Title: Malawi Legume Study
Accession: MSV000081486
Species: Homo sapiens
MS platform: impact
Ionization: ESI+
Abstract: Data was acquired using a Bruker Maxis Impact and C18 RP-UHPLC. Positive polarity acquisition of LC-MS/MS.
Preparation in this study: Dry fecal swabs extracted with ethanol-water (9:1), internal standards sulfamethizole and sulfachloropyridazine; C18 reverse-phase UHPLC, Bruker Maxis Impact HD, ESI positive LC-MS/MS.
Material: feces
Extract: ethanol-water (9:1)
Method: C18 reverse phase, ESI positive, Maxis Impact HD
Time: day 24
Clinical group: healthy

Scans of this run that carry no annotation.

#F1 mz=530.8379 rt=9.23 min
90.9778:29 133.1040:9 158.9657:32 159.1154:7 184.8906:8 192.8539:7 192.8976:9 192.9227:8 200.9482:17 206.9352:8 207.1236:7 211.1373:12 225.1677:7 226.0681:8 226.9532:100 231.0424:7 324.8039:8 326.8896:7 346.7880:7 362.0189:8 363.0124:12 363.9805:7 415.3321:7 462.1394:7 465.4097:11 510.4981:7 513.1877:12 529.1104:10

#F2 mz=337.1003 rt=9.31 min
80.9469:40 123.0418:57 131.0652:92 171.1366:55 188.8997:78 190.9006:67 215.1029:45 216.1269:70 301.2853:62 322.3174:45 332.6766:42 335.2175:100

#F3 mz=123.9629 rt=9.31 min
83.0604:33 108.0622:21 115.9646:12 116.9706:16 123.9647:100

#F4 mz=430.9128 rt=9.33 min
80.9473:7 90.9766:28 111.1030:7 115.0743:7 138.8976:9 158.9628:15 184.8947:7 190.9013:13 191.1137:9 226.9527:100 238.9439:5 253.8724:6 293.0655:7 295.9497:10 296.0675:5 311.2929:15 356.9853:8 362.9320:25 385.9518:7 396.8607:6 428.4223:7 429.0668:9 429.2261:6 429.2776:19 429.3252:8 429.3735:11

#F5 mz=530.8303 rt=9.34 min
90.9765:38 135.0010:7 158.9659:29 181.1023:5 184.8912:6 186.1423:8 190.8308:6 191.9057:15 193.0889:7 200.9541:5 226.9498:100 227.9652:10 233.9269:5 268.8665:6 292.8685:7 296.8886:9 327.2244:6 333.0135:5 333.1756:8 364.1815:5 364.9832:5 394.8880:6 426.3914:8 487.0013:6 516.4978:5 528.3492:6 528.4769:9 529.3207:7

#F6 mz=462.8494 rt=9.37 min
90.9587:6 90.9757:45 120.9891:6 158.9663:62 169.0355:6 208.9084:4 213.9815:6 226.8992:5 226.9528:100 227.9725:5 230.9839:5 284.8091:5 293.0170:4 294.0268:8 296.9721:5 298.1410:5 308.8971:4 317.1488:9 352.8007:5 393.2176:6 397.3004:4 416.8434:4 460.3098:4 461.3262:5

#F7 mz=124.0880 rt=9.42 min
83.0430:2 83.0599:1 84.0486:1 124.0869:100

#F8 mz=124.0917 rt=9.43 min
83.0539:100 115.9610:41

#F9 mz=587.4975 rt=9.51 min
158.9675:6 216.9281:8 255.1190:5 270.8874:5 332.2588:6 348.9616:7 398.8398:6 420.8734:6 426.0809:7 444.3600:5 450.9877:6 453.2078:9 455.2263:6 461.0010:5 489.0809:8 495.4400:6 496.4592:6 518.0953:6 544.9142:7 561.0419:5 568.9940:6 583.8676:5 584.0637:31 584.3756:6 584.4136:5 585.3254:8 585.7404:6 587.5011:100

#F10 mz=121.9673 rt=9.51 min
80.9381:8 94.0675:7 98.9427:5 121.9666:100

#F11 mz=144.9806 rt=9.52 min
121.9655:100 123.9644:4 131.9631:13 144.9812:24

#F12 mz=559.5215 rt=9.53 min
80.9452:8 90.9745:13 104.1053:7 123.0417:6 132.9648:9 158.9650:19 189.0467:6 217.0863:10 226.9498:32 251.1618:8 261.9147:6 262.2562:9 263.1768:6 269.1308:6 344.7768:6 367.3826:7 393.2017:7 420.7914:11 422.8643:9 491.0049:6 492.9395:10 516.4483:6 525.4570:7 556.4860:7 556.8831:6 557.3690:10 557.4910:8 559.5200:100
